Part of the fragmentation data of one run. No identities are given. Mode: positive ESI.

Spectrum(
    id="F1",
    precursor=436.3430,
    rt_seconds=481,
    msms={113.135: 4, 149.021: 34, 167.028: 8, 238.986: 2, 279.150: 2, 279.167: 8, 376.231: 5, 377.119: 26, 391.278: 37, 391.297: 25, 395.095: 10, 419.356: 12, 436.347: 100}
)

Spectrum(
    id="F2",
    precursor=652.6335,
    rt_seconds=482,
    msms={59.062: 6, 337.273: 6, 353.262: 8, 355.284: 47, 379.281: 32, 407.318: 6, 435.343: 16, 519.447: 8, 547.479: 13, 575.506: 24, 603.577: 10, 617.538: 13, 617.590: 6, 634.603: 6, 635.376: 7, 635.522: 9, 635.603: 6, 652.627: 100}
)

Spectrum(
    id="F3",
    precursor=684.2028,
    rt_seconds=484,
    msms={147.065: 2, 207.032: 3, 221.084: 6, 266.999: 2, 281.052: 3, 295.103: 2, 341.018: 20, 355.071: 13, 400.984: 2, 429.089: 34, 489.057: 1, 684.204: 100}
)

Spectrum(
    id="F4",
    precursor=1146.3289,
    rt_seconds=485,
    msms={221.086: 1, 267.002: 1, 281.051: 3, 295.104: 1, 297.079: 1, 341.017: 4, 355.070: 14, 371.102: 12, 415.047: 1, 429.089: 11, 445.119: 10, 503.106: 4, 519.137: 2, 835.182: 1, 1095.251: 1, 1111.299: 11, 1142.641: 1, 1146.328: 100}
)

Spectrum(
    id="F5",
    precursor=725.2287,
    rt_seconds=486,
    msms={59.064: 18, 335.124: 3, 643.500: 14, 643.544: 14, 665.460: 6, 665.477: 4, 665.511: 6, 725.222: 100}
)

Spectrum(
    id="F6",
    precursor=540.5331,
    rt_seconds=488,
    msms={256.267: 10, 283.259: 1, 284.296: 2, 311.296: 10, 523.511: 1, 523.523: 1, 538.854: 1, 540.534: 100}
)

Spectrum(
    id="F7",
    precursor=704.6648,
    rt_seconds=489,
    msms={59.064: 7, 184.073: 9, 370.348: 1, 704.665: 100}
)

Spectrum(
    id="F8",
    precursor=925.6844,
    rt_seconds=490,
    msms={293.211: 1, 597.506: 1, 598.505: 4, 600.489: 3, 627.473: 2, 628.461: 3, 630.501: 1, 645.526: 2, 742.619: 1, 834.683: 3, 866.600: 14, 866.623: 2, 867.723: 3, 925.687: 100}
)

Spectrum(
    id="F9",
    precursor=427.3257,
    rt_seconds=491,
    msms={162.945: 11, 185.114: 4, 203.128: 4, 264.283: 10, 295.203: 8, 410.410: 3, 418.323: 16, 427.329: 100}
)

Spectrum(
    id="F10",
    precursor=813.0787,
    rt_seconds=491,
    msms={184.077: 100, 632.607: 44, 650.630: 66}
)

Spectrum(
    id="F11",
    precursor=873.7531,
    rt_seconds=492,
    msms={184.072: 13, 815.697: 100}
)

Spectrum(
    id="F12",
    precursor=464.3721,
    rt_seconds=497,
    msms={71.085: 3, 74.098: 73, 162.941: 5, 382.403: 15, 425.327: 20, 425.819: 12, 434.336: 100, 434.834: 16, 447.113: 12}
)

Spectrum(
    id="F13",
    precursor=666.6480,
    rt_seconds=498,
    msms={59.063: 4, 264.270: 2, 282.272: 2, 337.274: 4, 341.302: 2, 369.338: 8, 429.358: 3, 551.492: 2, 590.588: 2, 613.592: 3, 617.573: 3, 631.563: 60, 631.634: 2, 648.607: 3, 648.631: 16, 666.642: 100}
)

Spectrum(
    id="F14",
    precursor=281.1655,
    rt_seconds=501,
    msms={121.031: 4, 149.023: 60, 150.026: 86, 151.028: 100, 205.083: 6, 206.085: 8, 206.098: 3, 207.091: 26, 281.164: 37}
)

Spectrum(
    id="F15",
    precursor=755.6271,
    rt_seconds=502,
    msms={59.063: 4, 165.095: 2, 323.228: 1, 369.355: 5, 369.378: 4, 370.344: 12, 472.410: 2, 482.372: 3, 538.478: 4, 566.489: 4, 614.583: 2, 635.478: 2, 693.482: 1, 695.488: 7, 695.519: 21, 755.630: 100}
)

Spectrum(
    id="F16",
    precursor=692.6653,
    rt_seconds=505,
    msms={301.139: 35, 302.142: 21, 369.361: 5, 413.264: 72, 414.271: 100, 616.612: 7, 657.578: 6, 657.657: 12, 675.465: 4, 675.536: 5, 675.564: 4, 675.626: 7, 692.661: 57}
)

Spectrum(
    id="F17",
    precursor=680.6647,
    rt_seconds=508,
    msms={59.063: 8, 381.300: 10, 383.316: 8, 439.204: 4, 463.378: 6, 495.263: 19, 519.440: 5, 551.323: 23, 607.390: 28, 663.453: 100, 680.667: 89}
)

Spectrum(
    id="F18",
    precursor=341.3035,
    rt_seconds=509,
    msms={57.073: 4, 69.068: 3, 71.086: 1, 81.075: 1, 85.111: 1, 95.087: 3, 152.061: 2, 215.026: 1, 238.974: 2, 265.069: 5, 324.130: 1, 341.302: 100}
)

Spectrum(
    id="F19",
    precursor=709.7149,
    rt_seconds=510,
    msms={59.067: 1, 88.113: 17, 236.228: 1, 264.266: 2, 495.267: 1, 552.315: 1, 574.602: 1, 586.597: 1, 604.570: 2, 604.602: 9, 604.643: 2, 608.394: 5, 622.612: 5, 664.444: 3, 664.477: 3, 674.671: 2, 692.602: 1, 709.718: 100}
)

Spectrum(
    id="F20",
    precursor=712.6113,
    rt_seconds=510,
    msms={59.063: 2, 88.109: 2, 267.270: 3, 339.261: 1, 339.286: 16, 343.230: 1, 369.355: 18, 413.325: 7, 605.547: 12, 605.577: 4, 646.531: 3, 676.485: 3, 677.566: 49, 677.610: 10, 677.675: 6, 694.564: 4, 712.614: 100}
)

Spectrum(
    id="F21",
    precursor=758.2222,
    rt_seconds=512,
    msms={147.064: 2, 207.032: 1, 221.083: 4, 266.997: 1, 281.051: 16, 295.101: 1, 326.962: 1, 341.017: 7, 355.070: 5, 415.034: 5, 429.088: 8, 475.003: 1, 503.105: 14, 741.193: 1, 758.220: 100}
)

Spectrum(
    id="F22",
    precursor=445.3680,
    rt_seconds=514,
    msms={83.091: 3, 139.076: 13, 163.146: 3, 179.111: 3, 181.078: 2, 185.115: 2, 185.124: 4, 186.118: 8, 193.081: 3, 199.110: 2, 217.132: 3, 245.152: 3, 307.297: 10, 403.353: 2, 417.380: 28, 427.360: 10, 428.389: 24, 445.373: 100}
)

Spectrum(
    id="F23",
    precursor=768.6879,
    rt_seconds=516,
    msms={88.113: 10, 184.075: 3, 282.279: 17, 308.293: 2, 363.277: 1, 369.355: 1, 389.285: 2, 389.308: 7, 523.462: 1, 579.534: 1, 579.569: 1, 627.505: 1, 627.533: 9, 686.625: 1, 768.690: 100}
)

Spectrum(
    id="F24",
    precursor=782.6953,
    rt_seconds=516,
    msms={102.126: 8, 125.002: 3, 184.075: 54, 282.282: 2, 283.289: 3, 306.268: 4, 369.354: 11, 385.268: 6, 509.398: 12, 523.487: 5, 697.657: 4, 722.561: 8, 722.603: 12, 723.490: 6, 747.667: 26, 765.525: 18, 765.536: 10, 782.686: 100}
)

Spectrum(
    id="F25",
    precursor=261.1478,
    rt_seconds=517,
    msms={98.976: 100, 99.980: 21, 140.004: 37, 141.038: 19, 160.034: 20, 220.054: 12}
)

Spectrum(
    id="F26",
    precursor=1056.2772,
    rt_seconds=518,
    msms={223.060: 1, 266.997: 1, 281.052: 3, 297.081: 1, 341.014: 4, 355.070: 12, 371.099: 16, 429.090: 8, 445.120: 9, 503.108: 1, 519.140: 2, 595.147: 1, 1056.274: 100}
)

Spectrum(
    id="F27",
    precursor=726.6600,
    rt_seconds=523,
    msms={59.063: 8, 88.113: 80, 147.116: 10, 308.291: 11, 310.302: 11, 357.209: 55, 358.209: 27, 369.327: 8, 369.351: 50, 370.352: 97, 371.355: 31, 446.381: 8, 495.436: 40, 523.471: 18, 523.492: 21, 658.620: 21, 666.467: 10, 685.431: 100}
)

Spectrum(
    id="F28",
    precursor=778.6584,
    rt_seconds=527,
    msms={74.097: 2, 100.113: 2, 221.049: 11, 237.046: 3, 349.173: 5, 461.295: 4, 473.331: 18, 491.334: 2, 519.444: 4, 725.598: 5, 725.621: 10, 743.618: 59, 743.666: 6, 743.706: 6, 760.688: 3, 778.658: 100}
)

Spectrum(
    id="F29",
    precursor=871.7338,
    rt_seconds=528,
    msms={184.071: 1, 277.212: 1, 517.428: 1, 571.438: 1, 576.500: 1, 577.513: 13, 577.570: 1, 589.458: 3, 589.490: 9, 615.497: 22, 747.620: 5, 757.622: 2, 784.575: 2, 852.703: 1, 853.710: 4, 853.737: 4, 854.688: 5, 871.737: 100}
)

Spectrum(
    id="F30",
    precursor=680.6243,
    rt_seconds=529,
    msms={369.349: 9, 370.353: 11, 495.263: 14, 551.327: 17, 607.387: 26, 663.450: 100}
)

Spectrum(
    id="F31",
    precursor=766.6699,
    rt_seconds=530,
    msms={88.112: 11, 102.126: 1, 308.291: 2, 361.271: 1, 581.558: 1, 706.516: 1, 731.692: 1, 733.615: 1, 749.484: 1, 749.515: 1, 766.665: 100}
)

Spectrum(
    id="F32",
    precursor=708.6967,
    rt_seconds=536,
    msms={59.063: 9, 264.267: 1, 409.332: 7, 411.345: 17, 435.346: 16, 437.361: 2, 463.380: 3, 491.415: 2, 519.437: 1, 521.459: 1, 547.475: 2, 575.502: 13, 603.534: 4, 632.632: 3, 650.639: 1, 663.456: 1, 691.586: 1, 708.695: 100}
)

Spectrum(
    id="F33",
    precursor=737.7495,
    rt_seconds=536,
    msms={88.113: 16, 264.268: 3, 432.275: 1, 579.533: 1, 614.619: 1, 632.634: 14, 650.651: 7, 702.570: 2, 720.503: 1, 720.556: 1, 737.749: 100}
)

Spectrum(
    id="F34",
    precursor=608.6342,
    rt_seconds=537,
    msms={268.297: 14, 286.307: 3, 340.353: 5, 413.265: 1, 573.453: 1, 589.716: 1, 590.620: 21, 591.553: 1, 591.604: 9, 606.685: 1, 608.630: 100}
)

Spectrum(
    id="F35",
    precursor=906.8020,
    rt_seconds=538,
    msms={293.211: 14, 294.212: 11, 467.369: 15, 493.386: 26, 507.407: 20, 533.420: 32, 577.515: 100, 578.520: 28, 579.526: 33, 589.478: 25, 605.474: 14, 606.477: 40, 607.482: 57, 615.497: 50, 632.496: 56, 633.500: 69, 871.745: 57, 889.746: 33}
)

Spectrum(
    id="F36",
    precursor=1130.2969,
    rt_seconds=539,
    msms={266.997: 1, 281.050: 2, 297.080: 1, 341.018: 3, 355.069: 10, 371.100: 13, 429.087: 6, 445.120: 9, 503.107: 1, 519.139: 2, 1130.295: 100}
)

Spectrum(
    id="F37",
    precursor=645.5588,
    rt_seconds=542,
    msms={161.130: 3, 273.263: 3, 277.215: 5, 367.332: 7, 367.351: 4, 369.350: 96, 645.560: 100}
)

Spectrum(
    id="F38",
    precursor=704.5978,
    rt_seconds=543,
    msms={175.147: 3, 301.211: 3, 335.211: 6, 367.337: 12, 369.351: 100, 669.560: 27, 686.538: 4, 686.682: 9}
)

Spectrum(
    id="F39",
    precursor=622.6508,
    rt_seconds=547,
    msms={111.118: 1, 268.300: 15, 286.308: 2, 286.319: 1, 311.287: 1, 321.281: 3, 325.306: 2, 338.340: 1, 354.371: 4, 354.389: 2, 604.644: 20, 605.565: 1, 605.614: 2, 605.633: 5, 622.644: 100}
)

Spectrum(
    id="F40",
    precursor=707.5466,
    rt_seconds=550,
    msms={243.210: 3, 279.195: 2, 303.230: 3, 304.225: 2, 304.241: 3, 339.197: 8, 367.328: 3, 369.350: 32, 370.356: 45, 429.236: 2, 671.573: 3, 672.573: 23, 672.597: 8, 672.653: 4, 689.596: 2, 689.624: 2, 690.700: 4, 707.537: 100}
)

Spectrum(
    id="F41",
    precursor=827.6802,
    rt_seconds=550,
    msms={59.065: 25, 184.076: 29, 241.194: 34, 488.391: 24, 551.489: 76, 551.519: 51, 711.573: 43, 809.569: 100, 809.608: 15}
)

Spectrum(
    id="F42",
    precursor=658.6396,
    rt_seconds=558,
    msms={360.351: 14, 640.627: 100, 658.641: 23}
)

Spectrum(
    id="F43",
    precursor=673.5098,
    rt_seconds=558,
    msms={147.113: 7, 259.239: 13, 260.247: 8, 285.226: 14, 286.243: 10, 303.243: 14, 304.240: 18, 358.339: 15, 367.333: 10, 369.351: 82, 369.372: 19, 370.354: 53, 370.374: 19, 371.359: 54, 638.464: 8, 638.618: 100, 639.619: 10, 655.618: 8}
)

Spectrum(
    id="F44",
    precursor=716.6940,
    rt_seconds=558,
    msms={59.062: 10, 165.088: 3, 356.980: 4, 368.336: 2, 385.026: 1, 445.211: 1, 460.335: 1, 460.377: 1, 553.506: 2, 601.509: 2, 609.257: 4, 680.632: 2, 681.570: 2, 698.625: 2, 698.661: 3, 699.586: 21, 699.626: 2, 716.697: 100}
)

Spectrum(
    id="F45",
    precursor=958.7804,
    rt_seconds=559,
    msms={59.062: 11, 88.113: 19, 301.145: 19, 557.420: 12, 605.548: 63, 631.553: 11, 639.486: 13, 641.515: 13, 649.505: 9, 659.518: 20, 663.433: 9, 663.465: 9, 680.621: 100, 905.757: 14, 923.760: 22, 923.791: 10, 941.771: 9, 955.779: 11}
)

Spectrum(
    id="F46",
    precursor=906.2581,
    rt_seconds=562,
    msms={147.065: 1, 207.031: 1, 221.083: 4, 266.998: 1, 281.050: 5, 295.104: 2, 341.017: 6, 355.069: 15, 369.122: 1, 400.983: 1, 415.037: 1, 429.088: 21, 489.057: 1, 503.106: 2, 577.130: 1, 651.145: 1, 889.227: 2, 906.258: 100}
)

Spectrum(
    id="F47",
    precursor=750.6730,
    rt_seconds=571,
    msms={88.113: 16, 451.382: 1, 453.411: 1, 463.370: 2, 477.382: 3, 477.407: 1, 479.414: 1, 493.426: 1, 505.416: 2, 509.456: 1, 549.480: 10, 561.479: 1, 563.479: 1, 577.517: 2, 701.664: 1, 733.717: 2, 743.613: 1, 750.668: 100}
)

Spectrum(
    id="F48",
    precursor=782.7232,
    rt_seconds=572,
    msms={88.112: 29, 88.121: 12, 184.071: 100, 503.398: 25, 523.496: 22, 551.528: 40, 579.523: 27, 747.624: 26, 747.635: 22, 765.599: 7, 765.684: 13, 782.732: 67}
)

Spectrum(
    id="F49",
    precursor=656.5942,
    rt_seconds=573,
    msms={271.225: 5, 309.049: 3, 369.351: 100, 591.381: 6, 639.566: 11, 656.596: 30}
)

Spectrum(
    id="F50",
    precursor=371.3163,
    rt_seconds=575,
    msms={59.059: 8, 59.065: 26, 111.043: 79, 125.094: 17, 129.052: 50, 129.065: 23, 147.070: 6, 231.198: 31, 241.184: 16, 268.272: 34, 268.976: 100, 356.215: 39}
)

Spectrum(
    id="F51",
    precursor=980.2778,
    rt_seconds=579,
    msms={147.065: 1, 207.031: 1, 221.083: 4, 266.999: 1, 281.051: 8, 295.102: 2, 341.018: 4, 355.070: 9, 369.124: 1, 415.035: 2, 429.088: 13, 503.107: 11, 963.251: 2, 977.139: 1, 980.277: 100}
)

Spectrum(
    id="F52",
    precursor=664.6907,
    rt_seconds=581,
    msms={295.230: 8, 369.351: 21, 370.350: 28, 439.200: 10, 440.205: 15, 495.259: 26, 496.270: 46, 551.331: 25, 552.311: 11, 552.338: 30, 607.388: 18, 608.393: 100, 629.533: 30, 629.601: 11, 647.545: 11, 647.578: 8, 647.647: 22, 647.673: 27}
)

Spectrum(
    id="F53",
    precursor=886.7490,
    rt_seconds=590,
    msms={88.115: 1, 275.200: 1, 313.273: 1, 551.497: 1, 573.490: 1, 575.501: 26, 577.514: 25, 587.455: 1, 599.502: 3, 601.513: 4, 603.528: 3, 613.460: 1, 613.487: 1, 627.518: 1, 851.701: 2, 869.720: 13, 886.742: 100}
)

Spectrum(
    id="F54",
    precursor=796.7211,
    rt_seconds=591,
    msms={495.434: 5, 496.437: 7, 497.444: 12, 498.441: 4, 499.450: 3, 521.448: 5, 522.449: 6, 523.461: 5, 524.470: 3, 549.474: 4, 550.480: 7, 551.488: 4, 576.494: 3, 577.520: 2, 578.511: 6, 579.514: 7, 606.538: 2, 796.717: 100}
)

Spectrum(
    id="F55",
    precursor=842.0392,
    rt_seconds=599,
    msms={521.455: 40, 547.466: 81, 549.482: 82, 554.511: 61, 823.829: 100}
)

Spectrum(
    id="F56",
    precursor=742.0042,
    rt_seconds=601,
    msms={468.392: 1, 496.440: 1, 524.473: 1, 576.834: 1, 577.848: 18, 659.932: 12, 742.005: 100}
)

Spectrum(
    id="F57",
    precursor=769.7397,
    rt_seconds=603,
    msms={467.408: 9, 468.412: 13, 495.440: 56, 496.444: 100, 523.472: 26, 524.476: 56, 551.503: 20, 552.507: 52, 580.539: 8}
)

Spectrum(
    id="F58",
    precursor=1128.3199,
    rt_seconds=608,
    msms={207.031: 1, 221.082: 3, 281.050: 4, 295.103: 1, 341.021: 2, 355.069: 10, 369.126: 1, 415.037: 1, 429.088: 11, 503.104: 4, 577.130: 1, 1111.289: 4, 1128.314: 100}
)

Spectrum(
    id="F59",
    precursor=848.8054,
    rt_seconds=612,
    msms={547.469: 12, 548.476: 33, 549.482: 58, 550.492: 69, 551.496: 77, 552.507: 23, 553.510: 24, 573.486: 22, 574.491: 78, 575.496: 100, 576.507: 46, 577.511: 58, 578.522: 6, 579.528: 9, 602.523: 27, 603.527: 39, 813.722: 9, 831.736: 38}
)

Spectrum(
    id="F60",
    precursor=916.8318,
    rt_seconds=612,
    msms={59.063: 1, 88.113: 11, 601.521: 2, 603.537: 6, 605.552: 24, 612.610: 1, 615.500: 1, 617.513: 1, 898.852: 1, 899.760: 5, 916.823: 100}
)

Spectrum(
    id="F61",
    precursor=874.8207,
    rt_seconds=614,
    msms={261.221: 4, 262.224: 4, 263.236: 5, 573.488: 12, 574.492: 36, 575.498: 65, 576.506: 92, 577.509: 100, 578.522: 33, 579.525: 35, 599.503: 24, 600.507: 77, 601.510: 92, 602.522: 16, 603.525: 20, 839.739: 13, 857.750: 87, 871.979: 5}
)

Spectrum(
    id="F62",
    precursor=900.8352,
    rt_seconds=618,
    msms={575.500: 8, 576.507: 17, 577.510: 21, 578.522: 12, 579.524: 12, 598.489: 10, 599.500: 31, 600.506: 70, 601.511: 96, 602.522: 75, 603.526: 91, 604.537: 36, 605.540: 40, 626.520: 20, 627.524: 27, 865.755: 13, 883.765: 100, 897.915: 5}
)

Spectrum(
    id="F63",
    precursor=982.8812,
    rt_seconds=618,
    msms={102.128: 18, 281.054: 1, 282.048: 1, 429.084: 1, 577.514: 1, 848.754: 1, 982.872: 100}
)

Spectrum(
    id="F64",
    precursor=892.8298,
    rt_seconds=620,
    msms={88.113: 22, 575.382: 1, 575.500: 1, 577.520: 5, 579.536: 1, 605.553: 2, 827.667: 1, 857.708: 1, 875.746: 1, 892.822: 100}
)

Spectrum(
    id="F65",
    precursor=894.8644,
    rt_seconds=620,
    msms={88.113: 100, 89.116: 15, 264.271: 5, 549.497: 12, 550.498: 5, 577.519: 48, 577.550: 5, 578.525: 13, 579.530: 12, 580.528: 5, 607.542: 7, 612.595: 5, 621.548: 8, 828.713: 9, 829.672: 11, 859.696: 11, 859.726: 10, 877.777: 5}
)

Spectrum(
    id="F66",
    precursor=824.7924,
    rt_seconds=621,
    msms={522.455: 7, 523.468: 29, 524.474: 58, 525.477: 54, 549.487: 25, 550.490: 83, 551.494: 100, 552.505: 23, 553.507: 27, 577.519: 10, 578.520: 43, 579.523: 55, 606.551: 3, 607.560: 6, 807.733: 4}
)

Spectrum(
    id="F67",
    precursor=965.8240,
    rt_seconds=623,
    msms={59.063: 3, 880.746: 26, 907.770: 2, 907.802: 1, 930.918: 1, 965.819: 100}
)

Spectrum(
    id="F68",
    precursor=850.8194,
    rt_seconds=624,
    msms={549.486: 9, 550.491: 25, 551.497: 40, 552.508: 47, 553.509: 47, 575.505: 23, 576.508: 87, 577.510: 100, 578.521: 17, 579.525: 20, 604.539: 6, 605.539: 9, 833.746: 4}
)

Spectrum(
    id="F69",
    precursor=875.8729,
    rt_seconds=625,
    msms={263.238: 9, 264.241: 4, 265.254: 4, 313.275: 5, 339.290: 4, 574.491: 4, 575.502: 66, 576.505: 89, 577.517: 64, 578.520: 87, 601.517: 71, 602.521: 100, 603.537: 11, 604.534: 24, 840.752: 9, 858.761: 51, 872.997: 7}
)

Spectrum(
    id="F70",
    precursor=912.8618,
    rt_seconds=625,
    msms={264.268: 10, 563.508: 9, 589.517: 11, 591.533: 31, 599.504: 10, 601.516: 8, 607.849: 9, 608.860: 25, 609.863: 25, 610.870: 17, 611.881: 18, 613.521: 19, 614.625: 10, 615.534: 18, 625.516: 15, 639.535: 10, 894.864: 100, 895.774: 25}
)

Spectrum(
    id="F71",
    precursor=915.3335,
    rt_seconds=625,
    msms={609.867: 6, 610.873: 56, 611.879: 57, 612.886: 38, 613.892: 14, 614.895: 2, 915.333: 100}
)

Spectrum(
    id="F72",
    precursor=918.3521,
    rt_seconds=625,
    msms={611.899: 4, 612.886: 27, 613.891: 100, 614.899: 29, 918.352: 86}
)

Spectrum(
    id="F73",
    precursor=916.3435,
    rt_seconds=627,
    msms={610.874: 6, 611.879: 53, 612.884: 50, 613.890: 19, 614.894: 2, 916.337: 100}
)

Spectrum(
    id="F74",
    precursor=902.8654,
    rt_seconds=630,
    msms={577.514: 9, 578.520: 17, 579.523: 17, 599.499: 8, 600.506: 26, 601.514: 51, 602.521: 77, 603.526: 100, 604.536: 62, 605.541: 73, 606.553: 11, 607.556: 13, 627.534: 4, 628.536: 17, 629.541: 22, 867.768: 9, 885.781: 59, 899.924: 4}
)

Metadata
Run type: pooled QC
Method: positive mode QTOF lipidomics
Project: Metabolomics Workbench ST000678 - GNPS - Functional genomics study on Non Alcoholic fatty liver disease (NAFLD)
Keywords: Metabolomics Workbench, ST000678, MS analysis
Accession: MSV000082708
